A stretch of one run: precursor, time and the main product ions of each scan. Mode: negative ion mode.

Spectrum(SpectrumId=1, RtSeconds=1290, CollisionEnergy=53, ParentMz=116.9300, ms2=[(71.001, 35), (91.974, 34), (99.927, 83), (116.930, 100)])

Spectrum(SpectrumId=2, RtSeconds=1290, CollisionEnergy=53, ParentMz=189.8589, ms2=[(53.395, 80), (53.697, 81), (68.075, 94), (88.495, 87), (95.773, 94), (103.375, 88), (112.976, 100)])

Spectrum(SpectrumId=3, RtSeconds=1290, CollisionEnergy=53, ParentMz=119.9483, ms2=[(50.966, 19), (54.600, 22), (61.983, 22), (61.988, 100), (74.462, 21), (94.154, 22), (112.557, 27), (115.746, 24)])

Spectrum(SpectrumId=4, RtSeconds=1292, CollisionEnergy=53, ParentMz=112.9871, ms2=[(57.936, 5), (68.996, 100), (78.928, 5), (91.977, 8), (99.017, 5), (112.987, 8)])

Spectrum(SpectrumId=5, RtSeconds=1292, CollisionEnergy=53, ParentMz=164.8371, ms2=[(60.838, 37), (62.570, 38), (69.636, 40), (97.605, 46), (120.583, 38), (164.837, 100)])

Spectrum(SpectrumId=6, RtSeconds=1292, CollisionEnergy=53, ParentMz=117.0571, ms2=[(53.107, 33), (58.397, 31), (99.927, 100), (103.285, 34)])

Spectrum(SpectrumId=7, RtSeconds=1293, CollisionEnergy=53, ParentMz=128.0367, ms2=[(52.031, 36), (73.055, 37), (91.974, 53), (99.048, 43), (128.037, 100)])

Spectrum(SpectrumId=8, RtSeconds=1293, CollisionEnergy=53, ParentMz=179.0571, ms2=[(57.976, 100), (75.063, 57), (106.937, 79), (122.895, 78)])

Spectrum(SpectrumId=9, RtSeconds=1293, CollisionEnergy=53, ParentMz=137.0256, ms2=[(60.037, 23), (81.006, 28), (93.036, 100)])

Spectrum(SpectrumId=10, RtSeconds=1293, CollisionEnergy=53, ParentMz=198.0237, ms2=[(63.963, 76), (131.998, 67), (151.829, 76), (198.023, 100)])

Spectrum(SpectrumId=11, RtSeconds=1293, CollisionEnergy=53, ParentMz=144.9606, ms2=[(55.807, 74), (61.396, 83), (76.772, 95), (89.868, 93), (128.872, 92), (138.081, 99), (138.299, 100), (138.462, 88)])

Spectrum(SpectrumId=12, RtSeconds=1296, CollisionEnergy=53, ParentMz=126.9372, ms2=[(64.361, 27), (72.931, 28), (75.287, 31), (82.947, 100), (86.587, 30), (91.609, 28), (97.769, 35), (99.237, 39), (102.745, 29), (104.352, 43)])

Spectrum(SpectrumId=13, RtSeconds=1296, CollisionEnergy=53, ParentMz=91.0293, ms2=[(81.841, 33), (91.030, 100)])

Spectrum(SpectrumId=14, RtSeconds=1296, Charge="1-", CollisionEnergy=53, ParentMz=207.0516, ms2=[(58.888, 72), (97.661, 75), (132.649, 70), (169.236, 87), (169.390, 90), (203.082, 100)])

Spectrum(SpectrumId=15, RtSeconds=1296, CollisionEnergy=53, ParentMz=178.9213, ms2=[(57.975, 100), (82.898, 81), (113.121, 81), (162.030, 79)])

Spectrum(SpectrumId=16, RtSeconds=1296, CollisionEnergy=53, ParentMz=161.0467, ms2=[(73.030, 100), (96.063, 61), (120.035, 69)])

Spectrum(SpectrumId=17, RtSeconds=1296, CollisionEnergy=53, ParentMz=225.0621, ms2=[(56.940, 65), (78.092, 91), (193.224, 100), (201.076, 86)])

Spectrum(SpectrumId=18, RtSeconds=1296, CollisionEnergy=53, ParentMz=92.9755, ms2=[(56.012, 74), (61.356, 94), (61.507, 85), (61.918, 100), (62.141, 77), (72.722, 90)])

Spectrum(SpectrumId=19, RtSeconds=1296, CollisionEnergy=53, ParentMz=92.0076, ms2=[(55.943, 87), (65.070, 100), (65.924, 86)])

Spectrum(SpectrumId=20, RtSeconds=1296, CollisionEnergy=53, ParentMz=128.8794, ms2=[(54.341, 21), (56.736, 30), (59.546, 25), (73.829, 28), (82.008, 26), (84.944, 100)])

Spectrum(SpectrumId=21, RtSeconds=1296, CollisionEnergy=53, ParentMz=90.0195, ms2=[(54.618, 100)])

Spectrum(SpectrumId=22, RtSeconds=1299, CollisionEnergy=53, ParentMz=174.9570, ms2=[(66.890, 8), (90.972, 47), (118.968, 100), (122.997, 9), (146.962, 57)])

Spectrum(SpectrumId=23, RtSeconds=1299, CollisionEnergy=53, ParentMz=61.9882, ms2=[(61.988, 100)])

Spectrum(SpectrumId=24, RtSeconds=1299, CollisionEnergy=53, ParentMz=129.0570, ms2=[(51.110, 30), (84.944, 100), (85.817, 28), (89.611, 35), (94.488, 40), (97.562, 30), (104.316, 39), (111.914, 32), (116.323, 39), (120.405, 30), (129.057, 45)])

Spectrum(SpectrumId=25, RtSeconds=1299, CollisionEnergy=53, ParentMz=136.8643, ms2=[(67.067, 14), (93.035, 100), (114.915, 18), (136.864, 77)])

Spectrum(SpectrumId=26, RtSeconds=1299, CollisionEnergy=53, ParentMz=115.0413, ms2=[(51.937, 65), (54.898, 69), (54.984, 62), (56.001, 67), (56.966, 66), (60.984, 68), (65.905, 76), (67.989, 100), (69.960, 77), (76.007, 94), (82.954, 83), (86.027, 78), (88.027, 74), (88.083, 82), (88.935, 64), (90.936, 78), (94.993, 78), (100.879, 74), (102.088, 84), (104.110, 75), (111.870, 75)])

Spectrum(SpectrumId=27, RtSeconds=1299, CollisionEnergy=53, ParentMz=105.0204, ms2=[(57.509, 100), (79.279, 81), (80.252, 77), (83.134, 94)])

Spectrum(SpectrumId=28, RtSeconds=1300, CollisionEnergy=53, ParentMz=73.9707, ms2=[(50.240, 95), (55.357, 97), (55.494, 100), (57.927, 97)])

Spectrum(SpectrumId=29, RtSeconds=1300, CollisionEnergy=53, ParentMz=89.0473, ms2=[(71.014, 100), (87.009, 60)])

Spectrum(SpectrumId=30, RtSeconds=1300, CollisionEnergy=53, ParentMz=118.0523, ms2=[(74.025, 100), (80.964, 83), (93.840, 79), (94.189, 70), (108.240, 94), (108.613, 83)])

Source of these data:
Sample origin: Rattus norvegicus
Mass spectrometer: Thermo Q Exactive Orbitrap
Study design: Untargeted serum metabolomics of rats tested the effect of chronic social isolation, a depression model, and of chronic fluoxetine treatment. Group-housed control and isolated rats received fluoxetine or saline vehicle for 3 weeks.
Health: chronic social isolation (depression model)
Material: serum
Time: 3 weeks treatment
Treatment: vehicle (saline)
Sample: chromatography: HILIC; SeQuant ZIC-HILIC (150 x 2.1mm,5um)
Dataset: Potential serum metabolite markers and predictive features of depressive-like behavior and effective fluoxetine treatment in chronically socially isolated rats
